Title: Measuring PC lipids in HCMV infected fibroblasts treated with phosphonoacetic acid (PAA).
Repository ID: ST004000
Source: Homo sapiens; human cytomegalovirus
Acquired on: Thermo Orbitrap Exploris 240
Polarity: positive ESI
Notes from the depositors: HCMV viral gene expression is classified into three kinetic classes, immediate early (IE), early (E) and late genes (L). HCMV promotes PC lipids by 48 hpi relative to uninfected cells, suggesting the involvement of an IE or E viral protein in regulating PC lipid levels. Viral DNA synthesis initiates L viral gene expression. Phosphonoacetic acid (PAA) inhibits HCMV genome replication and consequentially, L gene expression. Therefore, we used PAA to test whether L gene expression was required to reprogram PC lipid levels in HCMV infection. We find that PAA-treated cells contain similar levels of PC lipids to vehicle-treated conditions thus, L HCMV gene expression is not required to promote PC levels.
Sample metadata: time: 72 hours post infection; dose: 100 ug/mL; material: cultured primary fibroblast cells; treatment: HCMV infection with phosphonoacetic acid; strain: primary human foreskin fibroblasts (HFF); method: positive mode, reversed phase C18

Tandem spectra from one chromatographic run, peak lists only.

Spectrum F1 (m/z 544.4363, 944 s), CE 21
mz=64.9775 int=6851 | mz=80.8966 int=8399 | mz=106.0932 int=6463 | mz=115.1383 int=6119 | mz=167.9937 int=9999

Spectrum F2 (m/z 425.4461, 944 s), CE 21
mz=71.9679 int=8368 | mz=98.8696 int=9916 | mz=261.7933 int=8764 | mz=313.2396 int=9999

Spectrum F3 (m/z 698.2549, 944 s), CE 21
mz=82.0085 int=1366 | mz=102.1280 int=1665 | mz=141.0609 int=1316 | mz=221.0849 int=3523 | mz=250.0740 int=1593
mz=281.8415 int=1666 | mz=295.1040 int=3442 | mz=355.0721 int=1560 | mz=369.1213 int=2636 | mz=698.2546 int=9999

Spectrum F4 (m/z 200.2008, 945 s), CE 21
mz=140.1433 int=3540 | mz=200.2008 int=9999

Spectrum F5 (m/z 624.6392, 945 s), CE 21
mz=85.8822 int=622 | mz=88.1121 int=9999 | mz=96.8947 int=637 | mz=100.0914 int=642 | mz=140.0327 int=755
mz=154.0005 int=612 | mz=239.0949 int=867 | mz=280.8590 int=646 | mz=295.1049 int=1116 | mz=299.3044 int=755
mz=513.2556 int=1230 | mz=537.5335 int=942 | mz=565.5677 int=1949 | mz=624.6360 int=6933

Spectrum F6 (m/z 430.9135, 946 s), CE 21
mz=52.9157 int=412 | mz=60.0808 int=734 | mz=64.9775 int=1241 | mz=158.9640 int=9999 | mz=430.9164 int=1687

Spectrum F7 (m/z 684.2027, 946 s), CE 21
mz=73.0467 int=1144 | mz=91.1195 int=522 | mz=102.8666 int=499 | mz=105.0986 int=508 | mz=221.0847 int=654
mz=225.0428 int=594 | mz=239.0942 int=702 | mz=281.0515 int=496 | mz=341.0185 int=1438 | mz=355.0684 int=2364
mz=359.0270 int=3469 | mz=429.0881 int=4763 | mz=503.0643 int=514 | mz=684.2026 int=9999

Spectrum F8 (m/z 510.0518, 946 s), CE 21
mz=234.8242 int=7895 | mz=287.0038 int=8725 | mz=308.3515 int=9999 | mz=364.2898 int=7660

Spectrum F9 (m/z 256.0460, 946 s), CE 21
mz=88.0756 int=658 | mz=125.1071 int=808 | mz=194.0093 int=5967 | mz=256.0461 int=9999

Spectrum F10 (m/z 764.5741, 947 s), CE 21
mz=102.1277 int=9999 | mz=764.5741 int=3630

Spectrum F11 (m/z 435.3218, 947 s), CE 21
mz=150.9299 int=2193 | mz=153.9774 int=2265 | mz=187.8390 int=2466 | mz=277.0464 int=2497 | mz=298.7836 int=2182
mz=435.3266 int=9999

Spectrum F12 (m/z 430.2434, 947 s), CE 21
mz=60.0809 int=1424 | mz=62.0910 int=532 | mz=64.9775 int=1555 | mz=101.0774 int=610 | mz=133.1042 int=680
mz=158.9640 int=9999 | mz=195.8222 int=579 | mz=228.2204 int=583 | mz=252.7702 int=563 | mz=282.3048 int=542
mz=360.0261 int=893 | mz=360.9787 int=673 | mz=425.2251 int=666 | mz=430.2431 int=7426

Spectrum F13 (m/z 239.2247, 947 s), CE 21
mz=65.9330 int=740 | mz=102.1277 int=9999 | mz=174.8692 int=701 | mz=210.7560 int=784 | mz=210.7686 int=750
mz=239.2244 int=936

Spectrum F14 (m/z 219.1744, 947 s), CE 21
mz=146.8799 int=188 | mz=219.1743 int=9999

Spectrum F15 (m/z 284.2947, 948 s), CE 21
mz=284.0562 int=81 | mz=284.2946 int=9999

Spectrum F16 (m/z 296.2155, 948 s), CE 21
mz=125.1072 int=1943 | mz=207.1856 int=4265 | mz=296.2154 int=9999

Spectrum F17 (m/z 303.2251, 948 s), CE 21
mz=88.1122 int=1905 | mz=96.9431 int=846 | mz=102.1277 int=9999 | mz=159.1901 int=749

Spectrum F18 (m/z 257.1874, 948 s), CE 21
mz=65.0640 int=84 | mz=86.9381 int=92 | mz=133.0342 int=94 | mz=195.0125 int=291 | mz=195.1261 int=94
mz=196.0050 int=178 | mz=257.1875 int=9999

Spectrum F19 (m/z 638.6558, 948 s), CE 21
mz=102.1277 int=9999 | mz=103.0972 int=1623 | mz=103.1312 int=3139 | mz=153.1742 int=1666 | mz=177.9915 int=1640
mz=191.9759 int=1457 | mz=279.1124 int=1565 | mz=538.5369 int=2474

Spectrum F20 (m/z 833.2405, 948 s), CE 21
mz=116.0072 int=3652 | mz=149.0441 int=4323 | mz=172.1695 int=6288 | mz=229.7890 int=3127 | mz=239.0960 int=3916
mz=291.1533 int=3252 | mz=299.0621 int=5820 | mz=355.0694 int=9999 | mz=357.0703 int=5663 | mz=603.6881 int=3396

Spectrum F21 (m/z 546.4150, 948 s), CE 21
mz=102.8925 int=4214 | mz=120.8977 int=4281 | mz=156.1385 int=9999 | mz=203.0708 int=4204 | mz=264.0018 int=4469
mz=504.4359 int=4523 | mz=544.6242 int=4426

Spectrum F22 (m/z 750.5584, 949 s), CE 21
mz=88.1120 int=9999 | mz=750.5583 int=6474

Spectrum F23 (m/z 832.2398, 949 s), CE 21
mz=102.8629 int=623 | mz=116.9516 int=547 | mz=179.1945 int=604 | mz=203.0853 int=2702 | mz=221.0844 int=1488
mz=281.0503 int=802 | mz=299.0617 int=1500 | mz=321.0723 int=592 | mz=355.0695 int=4802 | mz=382.7910 int=602
mz=415.0367 int=1148 | mz=429.0872 int=796 | mz=501.6869 int=555 | mz=832.2385 int=9999

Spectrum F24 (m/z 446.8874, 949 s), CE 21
mz=74.0526 int=4628 | mz=115.1177 int=4746 | mz=149.0234 int=9999 | mz=174.9378 int=9027 | mz=201.0988 int=5361
mz=255.9997 int=4289 | mz=263.9218 int=4792 | mz=368.1603 int=4467

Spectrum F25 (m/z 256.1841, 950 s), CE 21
mz=125.1073 int=71 | mz=194.0093 int=439 | mz=256.1841 int=9999

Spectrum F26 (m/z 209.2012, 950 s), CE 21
mz=149.0233 int=395 | mz=167.0338 int=71 | mz=209.2010 int=9999

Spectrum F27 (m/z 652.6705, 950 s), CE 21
mz=88.1121 int=9999 | mz=104.1445 int=669 | mz=111.0151 int=591 | mz=112.0282 int=615 | mz=206.2159 int=624
mz=355.9854 int=635 | mz=565.5663 int=1367 | mz=649.1117 int=836 | mz=652.6691 int=3335

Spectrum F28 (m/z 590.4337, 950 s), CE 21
mz=64.9774 int=1307 | mz=81.0124 int=1130 | mz=102.1277 int=9999 | mz=158.0300 int=1256 | mz=327.7566 int=1522
mz=493.2278 int=1170 | mz=590.4299 int=3078

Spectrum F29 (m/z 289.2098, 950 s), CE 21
mz=61.3247 int=1138 | mz=69.3339 int=1337 | mz=88.1120 int=9999 | mz=110.4414 int=1168 | mz=120.6730 int=1238
mz=158.5960 int=1377 | mz=179.3780 int=1278 | mz=250.4685 int=1538 | mz=275.6178 int=1222

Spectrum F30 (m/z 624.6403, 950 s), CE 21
mz=88.1120 int=9999 | mz=111.1161 int=1293 | mz=126.1255 int=1218 | mz=131.1271 int=1212 | mz=158.8914 int=1161
mz=175.8145 int=1154 | mz=197.2085 int=1225 | mz=219.7660 int=1435 | mz=270.7941 int=1445 | mz=513.2556 int=3803
mz=544.9186 int=1202 | mz=566.5728 int=1545 | mz=569.3187 int=2812

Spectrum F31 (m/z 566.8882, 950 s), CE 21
mz=158.9641 int=9999 | mz=239.9847 int=2426 | mz=282.2808 int=3288 | mz=282.2985 int=5365 | mz=283.2823 int=3534
mz=298.0786 int=2649 | mz=299.3078 int=5189 | mz=300.3090 int=4567 | mz=309.3268 int=3402 | mz=310.3109 int=3547
mz=311.3137 int=8140 | mz=327.3365 int=3622 | mz=328.3409 int=6229 | mz=430.9135 int=6923

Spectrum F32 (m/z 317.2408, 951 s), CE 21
mz=75.0016 int=1033 | mz=102.1277 int=9999 | mz=140.9357 int=1044 | mz=191.0925 int=992 | mz=248.0191 int=965

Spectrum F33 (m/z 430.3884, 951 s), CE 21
mz=60.0809 int=1075 | mz=64.9775 int=1490 | mz=98.9843 int=672 | mz=132.0817 int=406 | mz=134.1418 int=444
mz=158.9641 int=9999 | mz=205.2627 int=508 | mz=256.8450 int=419 | mz=430.3893 int=802

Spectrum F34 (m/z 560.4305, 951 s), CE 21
mz=141.1509 int=8793 | mz=152.1267 int=9374 | mz=256.2472 int=9999 | mz=474.4540 int=9306

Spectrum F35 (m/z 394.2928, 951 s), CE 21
mz=150.0268 int=5840 | mz=151.0282 int=4635 | mz=209.1176 int=9999

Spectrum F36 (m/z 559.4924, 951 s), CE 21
mz=62.9879 int=5684 | mz=116.8855 int=5638 | mz=306.9321 int=6911 | mz=435.1706 int=5664 | mz=475.3994 int=9999

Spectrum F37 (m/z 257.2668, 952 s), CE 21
mz=195.0128 int=143 | mz=196.0053 int=176 | mz=257.2669 int=9999

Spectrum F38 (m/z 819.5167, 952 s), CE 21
mz=156.1749 int=9999 | mz=158.8085 int=4311 | mz=174.8234 int=3947 | mz=253.9779 int=4416 | mz=422.0026 int=4094
mz=625.0989 int=6093

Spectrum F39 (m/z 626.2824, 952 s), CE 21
mz=88.1119 int=9999 | mz=201.0780 int=2163 | mz=402.4244 int=1854 | mz=462.8958 int=2248 | mz=491.4687 int=1865
mz=514.2592 int=1888

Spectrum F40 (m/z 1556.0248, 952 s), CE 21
mz=185.6623 int=9364 | mz=525.4049 int=8852 | mz=1295.2014 int=9999

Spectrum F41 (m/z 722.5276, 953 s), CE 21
mz=289.9465 int=308 | mz=291.6954 int=268 | mz=481.3144 int=230 | mz=495.2668 int=1399 | mz=551.3282 int=2441
mz=607.3908 int=3403 | mz=644.2117 int=279 | mz=663.4534 int=3615 | mz=722.5267 int=9999

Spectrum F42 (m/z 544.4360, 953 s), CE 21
mz=84.9712 int=9876 | mz=148.9566 int=7576 | mz=158.9646 int=9999 | mz=192.2445 int=8368 | mz=201.2549 int=8464

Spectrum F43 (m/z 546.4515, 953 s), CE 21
mz=74.9973 int=2735 | mz=77.9286 int=2817 | mz=131.9467 int=2625 | mz=149.1901 int=3164 | mz=156.1382 int=9999
mz=245.1601 int=3186 | mz=348.9750 int=3518

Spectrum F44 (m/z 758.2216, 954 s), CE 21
mz=149.0448 int=976 | mz=221.0841 int=521 | mz=225.0430 int=468 | mz=239.0951 int=485 | mz=281.0508 int=1417
mz=299.0616 int=3921 | mz=341.0175 int=760 | mz=344.9765 int=373 | mz=355.0705 int=1423 | mz=359.0290 int=1302
mz=415.0367 int=1484 | mz=429.0876 int=1538 | mz=503.1073 int=1124 | mz=758.2218 int=9999

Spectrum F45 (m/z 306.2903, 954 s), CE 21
mz=73.0718 int=781 | mz=86.0903 int=842 | mz=93.9647 int=734 | mz=99.9445 int=679 | mz=109.1131 int=774
mz=111.0453 int=667 | mz=111.1171 int=800 | mz=128.0090 int=746 | mz=260.9058 int=814 | mz=306.2923 int=9999

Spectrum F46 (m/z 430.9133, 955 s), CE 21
mz=60.0808 int=1114 | mz=64.9775 int=1225 | mz=158.9640 int=9999 | mz=430.9152 int=1709

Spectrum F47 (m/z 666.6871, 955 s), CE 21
mz=84.9501 int=511 | mz=84.9534 int=471 | mz=102.1278 int=9999 | mz=167.0658 int=473 | mz=203.0865 int=2622
mz=280.1422 int=487 | mz=288.2791 int=466 | mz=373.1139 int=596 | mz=391.2732 int=534 | mz=480.8394 int=452
mz=520.4734 int=462 | mz=565.5669 int=1467 | mz=610.4023 int=492 | mz=666.6879 int=1382

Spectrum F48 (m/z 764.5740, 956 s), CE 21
mz=102.1277 int=9999 | mz=764.5744 int=3779

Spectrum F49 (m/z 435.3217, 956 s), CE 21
mz=266.1110 int=2378 | mz=305.9182 int=2195 | mz=318.7132 int=2084 | mz=435.3244 int=9999

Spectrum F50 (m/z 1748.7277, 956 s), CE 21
mz=225.4065 int=7455 | mz=276.5401 int=7846 | mz=434.6339 int=9765 | mz=548.0386 int=8891 | mz=621.8891 int=8378
mz=683.5752 int=9096 | mz=960.2828 int=8041 | mz=1104.1008 int=9999 | mz=1182.8914 int=9257 | mz=1518.4459 int=9355

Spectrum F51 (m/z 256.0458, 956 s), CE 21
mz=125.1074 int=764 | mz=194.0093 int=5259 | mz=256.0461 int=9999

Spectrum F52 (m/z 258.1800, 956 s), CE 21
mz=55.0116 int=416 | mz=79.9150 int=389 | mz=101.8767 int=347 | mz=117.9096 int=365 | mz=155.0637 int=354
mz=196.0049 int=1070 | mz=230.9602 int=360 | mz=258.1785 int=9999

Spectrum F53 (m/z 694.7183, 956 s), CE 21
mz=102.1276 int=9999 | mz=209.0811 int=1750 | mz=339.7643 int=2132 | mz=384.1237 int=1830 | mz=534.5544 int=1837

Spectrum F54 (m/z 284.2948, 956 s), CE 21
mz=284.0566 int=105 | mz=284.2946 int=9999

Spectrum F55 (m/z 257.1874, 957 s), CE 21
mz=59.0904 int=101 | mz=195.0130 int=265 | mz=257.1876 int=9999

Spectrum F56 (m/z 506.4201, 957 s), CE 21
mz=54.9448 int=7821 | mz=102.1278 int=9999 | mz=116.1066 int=6640 | mz=235.2137 int=5834 | mz=238.9499 int=6752
mz=424.2925 int=6508

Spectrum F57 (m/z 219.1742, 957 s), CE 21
mz=103.9307 int=232 | mz=111.8716 int=192 | mz=123.0028 int=188 | mz=145.8129 int=231 | mz=219.1743 int=9999

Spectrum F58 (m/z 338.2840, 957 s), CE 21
mz=83.0856 int=699 | mz=256.2632 int=9002 | mz=303.3059 int=683 | mz=321.3149 int=1967 | mz=338.2861 int=9999

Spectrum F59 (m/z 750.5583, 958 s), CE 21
mz=88.1120 int=9999 | mz=750.5582 int=6098

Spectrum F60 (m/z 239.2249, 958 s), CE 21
mz=102.1277 int=9999 | mz=139.0867 int=641 | mz=163.9186 int=692

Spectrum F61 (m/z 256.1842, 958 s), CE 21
mz=125.1072 int=55 | mz=194.0092 int=438 | mz=256.1840 int=9999

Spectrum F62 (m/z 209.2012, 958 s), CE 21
mz=149.0233 int=399 | mz=167.0343 int=92 | mz=209.2011 int=9999

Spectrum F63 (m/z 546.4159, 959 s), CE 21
mz=95.0796 int=3276 | mz=138.1021 int=3910 | mz=156.1383 int=9999 | mz=191.2162 int=3746 | mz=280.7175 int=3472
mz=280.7491 int=3949 | mz=409.4874 int=4437 | mz=535.0297 int=3960

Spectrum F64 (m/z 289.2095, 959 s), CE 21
mz=88.1120 int=9999 | mz=170.1072 int=1155 | mz=215.1049 int=1129 | mz=241.8361 int=1164

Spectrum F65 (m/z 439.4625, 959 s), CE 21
mz=62.0828 int=7323 | mz=89.0638 int=9999 | mz=272.9695 int=6943 | mz=302.9105 int=8647 | mz=355.0759 int=7201

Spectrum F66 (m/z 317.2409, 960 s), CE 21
mz=54.0710 int=789 | mz=60.0012 int=975 | mz=102.1277 int=9999

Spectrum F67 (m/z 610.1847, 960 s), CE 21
mz=64.9998 int=917 | mz=72.8880 int=1088 | mz=199.0224 int=1024 | mz=221.0845 int=1658 | mz=259.8667 int=917
mz=285.0090 int=1081 | mz=355.0697 int=8515 | mz=356.0705 int=984 | mz=537.5348 int=2292 | mz=610.1854 int=9999

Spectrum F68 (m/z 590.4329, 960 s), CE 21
mz=85.1010 int=1191 | mz=102.1278 int=9999 | mz=214.8073 int=1542 | mz=263.7525 int=1282 | mz=590.4309 int=2402

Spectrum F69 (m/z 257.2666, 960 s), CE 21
mz=189.8475 int=83 | mz=194.0092 int=103 | mz=195.0126 int=359 | mz=196.0053 int=206 | mz=257.2669 int=9999

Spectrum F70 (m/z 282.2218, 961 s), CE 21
mz=56.0530 int=407 | mz=97.8521 int=490 | mz=119.9392 int=486 | mz=120.0731 int=423 | mz=167.9309 int=479
mz=238.0501 int=425 | mz=240.8694 int=489 | mz=282.2217 int=9999

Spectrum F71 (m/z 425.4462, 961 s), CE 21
mz=70.0420 int=6801 | mz=352.6885 int=9999 | mz=369.2785 int=8549 | mz=400.0326 int=8212 | mz=412.1713 int=7358
mz=420.1151 int=7382

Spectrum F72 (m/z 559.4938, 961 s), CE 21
mz=69.9128 int=4201 | mz=144.8996 int=4597 | mz=158.9641 int=7524 | mz=170.1539 int=9999 | mz=396.9975 int=4799
mz=500.4434 int=5102 | mz=518.4481 int=3979

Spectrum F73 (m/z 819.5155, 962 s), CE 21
mz=87.9147 int=8793 | mz=186.8890 int=9999 | mz=200.2475 int=8998 | mz=200.9858 int=8036 | mz=227.0141 int=8202
mz=244.2025 int=8412 | mz=280.9043 int=8319 | mz=287.9685 int=8998 | mz=323.7635 int=8383 | mz=377.8029 int=7079
mz=541.3779 int=8012 | mz=699.3501 int=9911

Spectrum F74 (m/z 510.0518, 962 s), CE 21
mz=102.1276 int=9999 | mz=103.9127 int=6313 | mz=108.9052 int=5454 | mz=141.8208 int=6738 | mz=315.1365 int=6088
mz=411.1988 int=6205

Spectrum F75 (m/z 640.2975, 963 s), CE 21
mz=102.1277 int=9999 | mz=103.1311 int=2092 | mz=524.2982 int=1485

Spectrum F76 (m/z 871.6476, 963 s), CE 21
mz=209.2012 int=9999 | mz=210.2382 int=1068 | mz=268.0449 int=1122 | mz=317.1328 int=1114 | mz=349.2231 int=1130
mz=413.6664 int=938 | mz=452.7115 int=1278 | mz=608.0999 int=968 | mz=620.9084 int=1263 | mz=642.7886 int=1064
mz=721.8050 int=959

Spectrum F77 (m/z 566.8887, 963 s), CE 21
mz=64.9774 int=3506 | mz=134.0568 int=3016 | mz=158.9639 int=9999 | mz=282.2794 int=4168 | mz=282.2975 int=4011
mz=283.2835 int=4355 | mz=300.3090 int=9168 | mz=309.3266 int=4041 | mz=310.3103 int=6692 | mz=310.3304 int=4171
mz=311.3144 int=5249 | mz=327.3381 int=3669 | mz=328.3397 int=5198 | mz=430.9128 int=6466

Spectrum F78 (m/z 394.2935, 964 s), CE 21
mz=71.0856 int=5675 | mz=93.0770 int=4082 | mz=103.0289 int=4161 | mz=149.0235 int=5556 | mz=150.0270 int=5379
mz=150.1405 int=4229 | mz=209.1173 int=9999 | mz=219.1523 int=4029 | mz=394.2976 int=5300

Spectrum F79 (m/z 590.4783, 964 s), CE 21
mz=63.4999 int=1396 | mz=91.1949 int=1380 | mz=102.1277 int=9999 | mz=194.6360 int=1372 | mz=299.6001 int=1588

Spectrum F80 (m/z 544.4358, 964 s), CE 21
mz=59.0322 int=5962 | mz=146.9529 int=6038 | mz=202.0898 int=9999 | mz=493.7159 int=7489

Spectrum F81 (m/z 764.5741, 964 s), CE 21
mz=102.1277 int=9999 | mz=764.5742 int=3803

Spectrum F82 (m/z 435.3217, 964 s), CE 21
mz=56.8766 int=2304 | mz=58.1989 int=2556 | mz=58.7925 int=2671 | mz=91.3478 int=2583 | mz=108.7200 int=2356
mz=114.4062 int=2473 | mz=435.3254 int=9999

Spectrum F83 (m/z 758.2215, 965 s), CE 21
mz=149.0447 int=937 | mz=221.0840 int=698 | mz=225.0436 int=447 | mz=239.0945 int=446 | mz=281.0505 int=1321
mz=299.0611 int=2412 | mz=341.0172 int=529 | mz=355.0705 int=1179 | mz=357.2078 int=301 | mz=359.0275 int=1374
mz=415.0383 int=1004 | mz=429.0879 int=1172 | mz=503.1070 int=853 | mz=758.2214 int=9999

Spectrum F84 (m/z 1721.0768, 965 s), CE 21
mz=242.4158 int=8754 | mz=426.8069 int=8359 | mz=605.8818 int=9999 | mz=609.3439 int=8236 | mz=918.4661 int=9716

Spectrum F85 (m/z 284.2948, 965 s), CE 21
mz=203.0853 int=164 | mz=284.2947 int=9999

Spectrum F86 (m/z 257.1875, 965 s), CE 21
mz=81.9687 int=92 | mz=108.9330 int=98 | mz=155.0800 int=82 | mz=177.9334 int=113 | mz=195.0126 int=184
mz=196.0048 int=192 | mz=219.8391 int=99 | mz=257.1875 int=9999

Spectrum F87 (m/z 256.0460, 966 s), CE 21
mz=125.1073 int=844 | mz=157.0791 int=682 | mz=194.0093 int=5915 | mz=256.0461 int=9999

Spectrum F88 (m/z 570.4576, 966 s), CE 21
mz=62.8901 int=2373 | mz=64.9774 int=1865 | mz=77.8727 int=2106 | mz=89.0596 int=2427 | mz=133.0858 int=4035
mz=144.8593 int=2344 | mz=310.7232 int=2060 | mz=371.2280 int=4812 | mz=417.3596 int=2142 | mz=570.4572 int=9999

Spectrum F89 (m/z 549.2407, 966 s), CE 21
mz=69.8983 int=5278 | mz=69.9007 int=7367 | mz=70.0949 int=5991 | mz=75.8957 int=5615 | mz=101.9495 int=5805
mz=220.9821 int=5468 | mz=399.7461 int=6972 | mz=406.7938 int=6742 | mz=413.2663 int=9999

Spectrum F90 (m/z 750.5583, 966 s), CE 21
mz=88.1120 int=9999 | mz=750.5582 int=5654

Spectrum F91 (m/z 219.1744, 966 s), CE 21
mz=88.9699 int=181 | mz=176.7853 int=188 | mz=177.0905 int=197 | mz=219.1743 int=9999
